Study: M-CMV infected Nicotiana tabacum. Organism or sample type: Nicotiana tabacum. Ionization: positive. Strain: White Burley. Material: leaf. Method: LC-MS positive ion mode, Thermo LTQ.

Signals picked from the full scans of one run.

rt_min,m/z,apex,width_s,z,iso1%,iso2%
2.70,192.1,2.1e4,5,-,-,-
2.70,567.6,1.5e4,2,-,-,-
2.70,129.1,1.4e4,5,-,-,-
2.70,603.3,1.4e4,2,-,-,-
2.70,275.3,1.3e4,7,-,-,-
2.71,123.1,2.2e4,5,-,-,-
2.71,707.6,1.3e4,2,-,-,-
2.71,333.2,6.9e4,3,-,-,-
2.71,84.0,6.6e4,6,-,-,-
2.71,499.0,6.1e4,2,-,-,-
2.71,210.0,5.5e4,5,-,-,-
2.71,198.9,5.2e4,6,-,-,-
2.71,334.2,5.1e4,2,-,-,-
2.71,85.0,2.9e4,5,-,-,-
2.71,336.3,2.8e4,3,-,-,-
2.71,158.1,2.5e4,5,-,-,-
2.71,114.1,2.4e4,6,-,-,-
2.71,447.9,1.9e4,2,-,-,-
2.71,441.2,1.7e4,6,-,-,-
2.71,267.3,1.4e4,4,-,-,-
2.71,213.1,1.4e4,7,-,-,-
2.71,233.2,1.4e4,5,-,-,-
2.72,245.2,3.5e4,2,-,-,-
2.72,349.3,3.0e4,3,-,-,-
2.72,148.1,1.8e4,5,-,-,-
2.72,465.3,1.8e4,3,1,26,-
2.72,227.2,1.5e4,6,-,-,-
2.72,324.5,1.4e4,3,-,-,-
2.73,348.3,4.8e4,2,-,-,-
2.73,212.2,3.1e4,4,-,-,-
2.73,86.3,2.9e4,3,-,-,-
2.73,260.1,2.2e4,3,-,-,-
2.73,143.1,1.9e4,7,-,-,-
2.73,115.2,1.8e4,5,-,-,-
2.73,350.4,1.5e4,2,-,-,-
2.73,290.1,1.3e4,5,-,-,-
2.73,118.1,5.4e4,20,-,-,-
2.73,295.4,4.6e4,4,-,-,-
2.73,82.3,2.1e4,4,-,-,-
2.73,220.1,2.0e4,5,-,-,-
2.73,189.1,1.9e4,6,-,-,-
2.73,329.3,1.7e4,2,-,-,-
2.73,177.1,1.5e4,7,-,-,-
2.73,404.3,1.5e4,2,-,-,-
2.73,265.2,1.4e4,3,-,-,-
2.73,235.1,1.4e4,5,-,-,-
2.74,195.0,3.7e4,5,-,-,-
2.74,172.1,1.8e4,6,-,-,-
2.74,126.1,1.3e4,5,-,-,-
2.74,253.2,1.3e4,5,-,-,-
2.75,209.2,4.4e4,3,-,-,-
2.75,190.1,4.4e4,5,-,-,-
2.75,468.3,1.7e4,3,-,-,-
2.75,440.3,1.7e4,7,-,-,-
2.75,155.1,1.6e4,14,-,-,-
2.76,295.9,4.0e4,4,-,-,-
2.76,298.1,1.8e4,2,-,-,-
2.76,326.2,3.1e4,3,-,-,-
2.76,500.9,1.7e4,3,-,-,-
2.76,156.1,1.4e4,3,-,-,-
2.76,311.3,1.4e4,2,-,-,-
2.76,482.4,1.3e4,3,-,-,-
2.77,377.5,4.2e4,2,-,-,-
2.77,510.2,3.2e4,2,-,-,-
2.77,378.4,1.9e4,2,-,-,-
2.77,469.6,1.9e4,3,-,-,-
2.77,327.2,1.9e4,2,-,-,-
2.77,487.4,1.7e4,2,-,-,-
2.77,388.0,1.7e4,3,-,-,-
2.77,386.1,1.5e4,4,-,-,-
2.78,82.9,7.5e4,29,-,-,-
2.78,273.0,6.9e4,3,-,-,-
2.78,853.7,6.3e4,2,-,-,-
2.78,359.1,5.9e4,2,-,-,-
2.78,582.9,4.3e4,2,1,45,-
2.78,503.1,3.0e4,2,-,-,-
2.78,507.5,2.2e4,3,-,-,-
2.78,596.0,2.2e4,2,-,-,-
2.78,380.1,2.0e4,2,-,-,-
2.78,637.7,1.8e4,3,-,-,-
2.78,585.1,1.7e4,2,1,44,-
2.78,275.1,1.6e4,4,-,-,-
2.78,384.1,1.6e4,2,-,-,-
2.78,856.3,1.4e4,2,-,-,-
2.78,154.2,1.4e4,2,-,-,-
2.78,635.9,1.3e4,2,-,-,-
2.78,849.8,5.6e4,2,1,63,-
2.78,234.0,5.1e4,3,-,-,-
2.78,480.1,4.9e4,2,1,43,-
2.78,231.0,4.9e4,2,-,-,-
2.78,230.3,4.4e4,2,-,-,-
2.78,232.8,4.3e4,2,-,-,-
2.78,657.9,3.2e4,3,-,-,-
2.78,284.0,3.1e4,4,-,-,-
2.78,160.2,3.1e4,9,-,-,-
2.78,368.0,2.6e4,2,-,-,-
2.78,272.2,2.3e4,9,-,-,-
2.78,651.1,2.3e4,3,-,-,-
2.78,387.2,1.9e4,3,-,-,-
2.78,653.2,1.8e4,3,-,-,-
2.78,619.1,1.8e4,3,-,-,-
2.78,675.7,1.7e4,3,-,-,-
2.78,654.1,1.4e4,2,-,-,-
2.78,632.1,1.4e4,4,-,-,-
2.78,622.2,1.3e4,2,-,-,-
2.78,834.4,1.3e4,3,-,-,-
2.78,422.7,1.3e4,1,-,-,-
2.79,351.0,6.4e4,2,-,-,-
2.79,479.6,5.1e4,3,1,41,-
2.79,589.9,3.0e4,3,1,48,-
2.79,498.0,2.7e4,2,-,-,-
2.79,415.4,2.4e4,3,-,-,-
2.79,420.9,2.3e4,4,-,-,-
2.79,466.1,2.1e4,3,-,-,-
2.79,652.0,1.9e4,2,-,-,-
2.79,306.0,1.5e4,2,-,-,-
2.79,381.3,1.5e4,4,-,-,-
2.79,419.4,1.4e4,2,-,-,-
2.79,610.4,1.3e4,3,-,-,-
2.80,427.7,4.8e4,4,-,-,-
2.80,287.2,4.0e4,2,-,-,-
2.80,484.1,3.7e4,3,-,-,-
2.80,640.6,2.9e4,4,-,-,-
2.80,339.3,2.8e4,2,-,-,-
2.80,340.3,2.7e4,3,1,32,-
2.80,464.1,2.2e4,3,-,-,-
2.80,463.5,1.7e4,2,-,-,-
2.80,282.1,5.3e4,2,-,-,-
2.80,194.1,4.6e4,6,-,-,-
2.80,641.0,2.9e4,4,-,-,-
2.80,283.3,2.1e4,4,-,-,-
2.80,429.4,1.4e4,4,-,-,-
2.81,278.2,5.0e4,4,-,-,-
2.81,321.0,3.4e4,7,-,-,-
2.81,374.3,2.7e4,2,-,-,-
2.81,445.5,2.0e4,4,-,-,-
2.82,358.3,2.9e4,2,-,-,-
2.82,353.2,2.8e4,4,1,31,-
2.82,483.8,1.9e4,4,-,-,-
2.82,208.1,1.9e4,4,-,-,-
2.82,424.1,1.7e4,3,-,-,-
2.82,442.0,1.4e4,7,-,-,-
2.82,308.1,1.3e4,2,-,-,-
2.82,411.4,3.1e4,2,1,35,-
2.83,375.2,4.9e4,2,1,29,-
2.83,184.0,4.1e4,3,-,-,-
2.83,167.0,3.4e4,8,-,-,-
2.83,271.2,2.7e4,5,-,-,-
2.83,309.3,2.1e4,3,-,-,-
2.83,310.1,2.0e4,2,-,-,-
2.83,175.1,1.9e4,3,-,-,-
2.83,328.3,1.9e4,3,-,-,-
2.83,452.0,1.4e4,3,1,38,-
2.83,335.2,1.3e4,3,-,-,-
2.83,451.1,1.3e4,3,-,-,-
2.84,174.1,4.6e4,4,-,-,-
2.84,295.9,3.8e4,6,-,-,-
2.84,317.3,3.1e4,2,-,-,-
2.84,496.4,2.0e4,2,-,-,-
2.84,311.5,1.9e4,4,-,-,-
2.84,318.2,1.6e4,4,-,-,-
2.84,497.4,1.3e4,2,-,-,-
2.85,245.3,7.3e4,3,-,-,-
2.85,236.1,3.1e4,5,-,-,-
2.85,398.2,2.6e4,2,-,-,-
2.85,314.2,1.7e4,6,-,-,-
2.85,469.2,1.5e4,4,-,-,-
2.85,403.3,1.5e4,5,-,-,-
2.85,348.2,1.3e4,2,-,-,-
2.85,165.0,3.0e4,11,-,-,-
2.85,324.3,1.9e4,9,-,-,-
2.85,127.1,1.9e4,14,-,-,-
2.86,420.3,6.3e4,2,1,23,12
2.86,339.3,4.4e4,2,-,-,-
2.86,425.3,2.2e4,2,-,-,-
2.87,367.2,1.5e4,3,-,-,-
2.87,380.0,1.4e4,3,-,-,-
2.87,303.5,2.4e4,8,-,-,-
2.87,356.2,1.7e4,2,-,-,-
2.87,369.4,1.4e4,4,-,-,-
2.88,248.1,1.7e4,7,-,-,-
2.88,179.2,1.7e4,9,-,-,-
2.88,125.0,1.4e4,26,-,-,-
2.88,355.2,1.4e4,2,-,-,-
2.88,563.0,1.4e4,2,-,-,-
2.89,286.2,1.9e4,3,-,-,-
2.89,578.4,1.8e4,12,-,-,-
2.89,129.1,1.5e4,12,-,-,-
2.89,366.3,1.4e4,2,-,-,-
2.89,292.3,1.3e4,5,-,-,-
2.89,373.1,1.3e4,4,-,-,-
2.89,209.2,7.0e4,2,-,-,-
2.89,178.1,6.6e4,2,-,-,-
2.89,218.1,4.8e4,6,-,-,-
2.89,183.1,2.8e4,8,-,-,-
2.89,256.2,2.4e4,11,-,-,-
2.89,297.1,1.7e4,7,-,-,-
2.89,368.1,1.5e4,3,-,-,-
2.89,393.4,1.4e4,2,-,-,-
2.89,101.0,1.4e4,18,-,-,-
